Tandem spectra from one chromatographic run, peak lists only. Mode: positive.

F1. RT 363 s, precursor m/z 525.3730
- LARGE (above 30% of base peak): 119.085	125.096	127.075	127.111	177.094	184.072	227.163	233.149	371.232	385.287	489.363	506.350	507.320	525.380

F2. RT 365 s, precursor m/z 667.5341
- LARGE (above 30% of base peak): 145.122
- MEDIUM (10-30%): 143.110	179.103	213.110	649.354	665.457
- SMALL (below 10%): 147.127	180.106	203.132	209.158	217.181	289.240	293.213	667.543

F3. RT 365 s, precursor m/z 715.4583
- LARGE (above 30% of base peak): 147.117	171.100	184.074	227.128	245.134	369.225	387.232	399.240	409.263	541.342	555.341	597.358	679.440	697.402

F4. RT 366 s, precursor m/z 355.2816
- LARGE (above 30% of base peak): 95.086	97.104	109.104	121.098	149.129	161.138	245.225	263.237	264.240	309.224	313.194	337.271	339.256	355.286

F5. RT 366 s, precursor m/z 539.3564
- LARGE (above 30% of base peak): 97.099	125.097	133.091	133.099	141.126	209.157	211.089	227.129	291.192	331.181	521.350	522.347	523.328	523.363

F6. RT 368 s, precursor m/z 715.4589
- LARGE (above 30% of base peak): 135.117	184.074	227.126	291.199	293.211	369.225	387.243	455.336	493.261	541.338	542.349	678.479	679.435	713.417

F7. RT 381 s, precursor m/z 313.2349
- LARGE (above 30% of base peak): 313.235
- MEDIUM (10-30%): 127.111	157.126	294.214	295.191	295.224	297.247
- SMALL (below 10%): 83.085	95.089	179.147	207.182	209.121	219.153	277.220

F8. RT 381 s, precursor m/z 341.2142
- LARGE (above 30% of base peak): 105.032	139.112	163.076	185.023	307.261	323.208	341.218
- MEDIUM (10-30%): 85.103	91.054	135.025	174.114	295.217	322.244	323.252

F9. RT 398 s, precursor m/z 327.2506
- LARGE (above 30% of base peak): 327.251
- SMALL (below 10%): 105.033	161.136	193.116	223.165	265.062	267.173	268.266	296.175	307.134	309.203	309.244	311.241	316.186

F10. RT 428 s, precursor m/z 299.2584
- LARGE (above 30% of base peak): 93.069	95.086	99.079	109.106	121.102	124.116	125.138	149.134	183.174	257.252	263.237	265.247	297.238	299.255

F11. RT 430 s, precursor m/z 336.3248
- LARGE (above 30% of base peak): 107.073	114.091	121.101	319.297	320.303	336.329
- MEDIUM (10-30%): 89.063	188.150	235.243	240.153	254.255	293.165	317.693	321.276

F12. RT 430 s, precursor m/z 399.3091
- LARGE (above 30% of base peak): 399.306
- MEDIUM (10-30%): 299.161
- SMALL (below 10%): 95.084	109.102	111.084	134.082	147.063	178.959	184.074	207.133	217.198	343.165	381.303	382.289

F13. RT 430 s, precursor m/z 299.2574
- LARGE (above 30% of base peak): 85.886	91.056	95.087	111.117	125.132	166.172	169.130	239.233	240.245	245.223	257.244	265.261	289.220	297.679

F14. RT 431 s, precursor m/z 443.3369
- LARGE (above 30% of base peak): 443.334
- MEDIUM (10-30%): 441.333
- SMALL (below 10%): 109.100	111.080	121.101	133.105	149.131	189.165	251.129	409.346	423.344	425.300	425.338	441.289

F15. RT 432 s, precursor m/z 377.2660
- LARGE (above 30% of base peak): 377.266
- MEDIUM (10-30%): 89.058	165.125	177.112	195.121	298.739	375.185
- SMALL (below 10%): 145.098	184.071	193.122	206.121	309.199	362.298	375.247

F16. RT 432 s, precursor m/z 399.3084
- LARGE (above 30% of base peak): 399.308
- MEDIUM (10-30%): 109.102
- SMALL (below 10%): 97.064	99.079	105.073	107.085	123.115	127.099	187.162	199.077	273.219	311.290	312.301	323.226

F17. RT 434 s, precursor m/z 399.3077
- LARGE (above 30% of base peak): 399.310
- SMALL (below 10%): 95.085	107.085	135.115	151.146	184.074	286.185	299.167	327.321	340.188	370.288	381.205	397.313	397.772

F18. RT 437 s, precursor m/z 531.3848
- LARGE (above 30% of base peak): 531.385
- MEDIUM (10-30%): 529.360
- SMALL (below 10%): 133.103	165.161	274.146	341.197	357.305	433.150	451.324	479.395	493.323	495.398	513.365	514.358

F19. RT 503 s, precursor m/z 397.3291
- LARGE (above 30% of base peak): 397.329
- SMALL (below 10%): 86.098	95.051	133.099	143.008	175.015	187.148	198.140	327.278	375.240	377.338	378.238	379.319	395.365

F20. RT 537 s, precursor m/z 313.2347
- LARGE (above 30% of base peak): 313.235
- SMALL (below 10%): 85.102	127.117	130.081	135.121	165.131	183.139	209.150	211.155	291.181	294.204	299.053	310.330	311.247

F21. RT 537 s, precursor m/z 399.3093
- LARGE (above 30% of base peak): 399.308
- SMALL (below 10%): 125.003	167.047	167.181	172.134	175.110	201.129	217.049	271.251	309.287	315.320	345.245	397.222	397.345

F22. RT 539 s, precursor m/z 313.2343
- LARGE (above 30% of base peak): 313.235
- SMALL (below 10%): 149.052	196.094	211.170	213.113	221.009	223.065	225.044	227.076	257.198	271.156	295.180	311.185	311.220

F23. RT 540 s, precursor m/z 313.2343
- LARGE (above 30% of base peak): 313.234
- SMALL (below 10%): 149.030	182.116	201.168	205.206	209.138	213.113	225.043	226.160	249.151	273.140	303.195	304.179	311.222

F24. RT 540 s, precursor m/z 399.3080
- LARGE (above 30% of base peak): 399.307
- SMALL (below 10%): 89.062	101.096	159.119	221.224	254.100	257.227	262.099	284.258	299.167	300.167	359.228	397.230	397.381

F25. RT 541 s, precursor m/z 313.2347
- LARGE (above 30% of base peak): 313.234
- SMALL (below 10%): 95.089	148.112	170.025	189.166	193.119	205.081	243.135	253.292	255.197	275.208	295.194	297.209	311.196

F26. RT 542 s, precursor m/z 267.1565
- LARGE (above 30% of base peak): 172.097	186.114	267.158
- SMALL (below 10%): 101.058	102.064	147.821	151.112	167.165	170.126	208.099	210.108	211.103	225.097	249.148

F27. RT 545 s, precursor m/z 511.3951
- LARGE (above 30% of base peak): 511.396
- SMALL (below 10%): 117.088	121.102	172.095	174.072	177.110	189.136	213.232	267.158	283.186	508.966	509.366	509.415	509.854

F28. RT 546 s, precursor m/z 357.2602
- LARGE (above 30% of base peak): 355.284	357.262
- SMALL (below 10%): 81.068	111.117	115.096	127.085	148.119	177.099	186.132	187.140	254.137	265.108	321.246	355.193

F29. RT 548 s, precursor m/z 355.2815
- LARGE (above 30% of base peak): 355.281
- SMALL (below 10%): 79.053	89.058	121.100	167.083	172.142	212.142	227.145	251.136	285.184	321.303	336.284	336.313	353.177

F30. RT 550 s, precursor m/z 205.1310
- LARGE (above 30% of base peak): 165.110	205.128
- MEDIUM (10-30%): 101.059	122.073	130.084	131.089	132.084	132.965	146.105	160.089	163.116	171.124	178.130	187.124

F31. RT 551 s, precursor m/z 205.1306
- LARGE (above 30% of base peak): 205.132
- MEDIUM (10-30%): 88.074	101.054	124.062	130.085	135.974	148.102	162.115	163.101	165.113	173.090	177.141	178.118	178.138

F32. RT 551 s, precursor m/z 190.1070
- LARGE (above 30% of base peak): 130.088	190.106
- MEDIUM (10-30%): 87.046	148.090	170.002	173.108
- SMALL (below 10%): 125.099	149.059	155.070	173.072

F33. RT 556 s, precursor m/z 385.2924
- LARGE (above 30% of base peak): 385.295
- MEDIUM (10-30%): 282.137	378.339	383.316
- SMALL (below 10%): 109.104	126.126	163.142	173.077	348.222	367.361	381.998	383.232	383.264	383.323

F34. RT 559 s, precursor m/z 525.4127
- LARGE (above 30% of base peak): 522.596	525.412
- MEDIUM (10-30%): 523.598
- SMALL (below 10%): 185.144	270.321	299.346	343.240	523.386	523.398	523.419	523.436	523.469	523.839	523.874

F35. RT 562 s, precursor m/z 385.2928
- LARGE (above 30% of base peak): 385.294
- MEDIUM (10-30%): 383.311
- SMALL (below 10%): 101.062	183.132	205.141	212.153	213.075	274.114	291.242	297.172	315.956	318.150	383.199	383.265

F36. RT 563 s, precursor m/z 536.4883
- LARGE (above 30% of base peak): 536.488
- MEDIUM (10-30%): 89.060	90.065	117.092	133.089	141.163	193.182	239.152	242.184	293.138	307.159	379.308	519.443	520.451

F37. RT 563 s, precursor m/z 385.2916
- LARGE (above 30% of base peak): 385.293
- SMALL (below 10%): 97.103	125.096	212.985	231.208	267.154	317.279	326.136	329.047	342.319	383.215	383.278	383.315	383.359

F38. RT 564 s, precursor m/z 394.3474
- LARGE (above 30% of base peak): 394.347
- MEDIUM (10-30%): 377.325
- SMALL (below 10%): 145.134	190.102	195.125	199.143	227.073	265.179	273.255	316.238	322.254	323.194	375.263	378.331

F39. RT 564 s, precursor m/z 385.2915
- LARGE (above 30% of base peak): 385.293
- MEDIUM (10-30%): 383.320
- SMALL (below 10%): 124.091	143.079	160.066	202.148	218.983	239.106	255.152	261.116	312.077	317.232	329.292	339.346

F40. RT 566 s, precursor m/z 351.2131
- LARGE (above 30% of base peak): 349.197	351.213
- MEDIUM (10-30%): 97.101	152.101	333.208	335.280
- SMALL (below 10%): 87.042	89.058	133.085	177.112	240.082	243.092	249.139	336.284

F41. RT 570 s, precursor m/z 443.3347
- LARGE (above 30% of base peak): 443.335
- MEDIUM (10-30%): 441.306
- SMALL (below 10%): 123.121	124.091	199.073	205.084	255.121	271.156	331.224	399.246	400.251	441.179	441.263	441.365

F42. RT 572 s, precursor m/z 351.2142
- LARGE (above 30% of base peak): 351.214
- MEDIUM (10-30%): 151.095	334.308	349.196
- SMALL (below 10%): 86.100	89.064	186.114	196.131	257.196	265.180	284.144	313.170	323.156	333.206

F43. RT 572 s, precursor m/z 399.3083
- LARGE (above 30% of base peak): 399.309
- SMALL (below 10%): 101.096	111.113	144.113	172.140	199.073	211.110	217.171	223.095	255.109	287.158	397.176	397.325	397.390

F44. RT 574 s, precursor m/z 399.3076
- LARGE (above 30% of base peak): 399.309
- SMALL (below 10%): 107.087	147.117	153.175	182.124	212.997	221.228	241.041	254.096	286.152	299.172	354.119	383.274	397.195

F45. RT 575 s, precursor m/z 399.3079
- LARGE (above 30% of base peak): 399.308
- SMALL (below 10%): 98.984	101.099	167.082	172.094	231.940	235.209	254.109	299.164	331.026	363.211	382.324	397.220	397.305

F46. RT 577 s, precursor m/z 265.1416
- LARGE (above 30% of base peak): 265.142
- MEDIUM (10-30%): 107.071	164.093	167.109	245.902	246.111	247.219	248.230	249.144
- SMALL (below 10%): 98.915	165.110	207.096	209.115	240.091

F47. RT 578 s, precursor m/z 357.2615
- LARGE (above 30% of base peak): 355.282	357.260
- SMALL (below 10%): 81.072	141.129	158.078	197.101	203.153	207.065	222.089	233.068	253.067	253.995	303.189	352.389

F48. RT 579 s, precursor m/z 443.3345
- LARGE (above 30% of base peak): 443.335
- SMALL (below 10%): 121.100	143.013	159.001	162.999	240.091	247.094	255.102	263.132	399.255	425.299	441.179	441.313	441.342

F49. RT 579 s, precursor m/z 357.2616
- LARGE (above 30% of base peak): 355.283	357.262
- SMALL (below 10%): 101.068	175.113	222.077	279.166	281.213	295.140	299.146	301.167	317.169	351.259	354.239	355.181

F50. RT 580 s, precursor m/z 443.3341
- LARGE (above 30% of base peak): 443.332
- MEDIUM (10-30%): 441.317
- SMALL (below 10%): 85.103	89.060	172.095	184.890	200.126	229.198	241.195	257.849	290.164	399.240	425.200	441.373

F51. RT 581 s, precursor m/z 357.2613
- LARGE (above 30% of base peak): 357.262
- MEDIUM (10-30%): 355.283
- SMALL (below 10%): 95.084	102.901	125.068	180.141	219.172	245.086	268.179	292.087	301.216	311.227	355.156	355.189

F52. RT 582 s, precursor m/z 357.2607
- LARGE (above 30% of base peak): 355.282	357.262
- SMALL (below 10%): 139.054	149.093	175.953	177.126	179.108	215.144	223.142	307.190	315.027	323.177	338.336	355.165

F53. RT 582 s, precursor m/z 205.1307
- LARGE (above 30% of base peak): 205.131
- MEDIUM (10-30%): 79.056	87.043	101.060	130.088	144.104	151.100	165.113	166.103	178.119	186.054	186.116	188.080	189.112

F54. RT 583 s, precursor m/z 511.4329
- LARGE (above 30% of base peak): 511.433
- MEDIUM (10-30%): 283.153
- SMALL (below 10%): 142.936	172.098	193.124	207.076	235.133	254.100	265.147	267.159	268.118	329.245	492.482	509.284

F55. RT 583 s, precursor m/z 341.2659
- LARGE (above 30% of base peak): 341.266
- MEDIUM (10-30%): 125.103	159.077	174.073	185.131	205.130	209.043	224.129	282.144	285.275	298.077	301.132	335.260	339.175

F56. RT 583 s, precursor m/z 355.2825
- LARGE (above 30% of base peak): 355.284
- SMALL (below 10%): 89.059	110.095	152.057	254.106	269.039	316.171	323.191	337.302	338.340	353.159	353.200	353.234	353.272

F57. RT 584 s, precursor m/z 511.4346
- LARGE (above 30% of base peak): 511.433
- SMALL (below 10%): 124.087	143.942	267.156	268.137	281.181	287.178	325.113	469.376	471.367	492.476	508.774	508.871	509.266

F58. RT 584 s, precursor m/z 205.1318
- LARGE (above 30% of base peak): 164.123	178.121	205.133
- MEDIUM (10-30%): 101.063	102.066	130.086	137.984	144.101	149.067	158.093	163.104	163.126	166.090	190.095

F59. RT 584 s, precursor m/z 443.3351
- LARGE (above 30% of base peak): 443.334
- MEDIUM (10-30%): 202.109
- SMALL (below 10%): 199.102	200.062	265.137	283.153	308.194	333.000	344.183	391.215	393.251	399.248	441.308	441.345

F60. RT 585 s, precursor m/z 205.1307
- LARGE (above 30% of base peak): 205.132
- MEDIUM (10-30%): 87.044	102.066	163.088	166.106
- SMALL (below 10%): 80.948	125.074	130.084	149.096	165.115	173.130	178.118	179.118	189.114

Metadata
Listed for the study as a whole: Homo sapiens, environmental samples
Instrument: maXis
Preparation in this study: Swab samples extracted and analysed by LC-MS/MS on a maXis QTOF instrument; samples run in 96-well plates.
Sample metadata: material: house floor surface
Title: Amazon skin and environmental samples
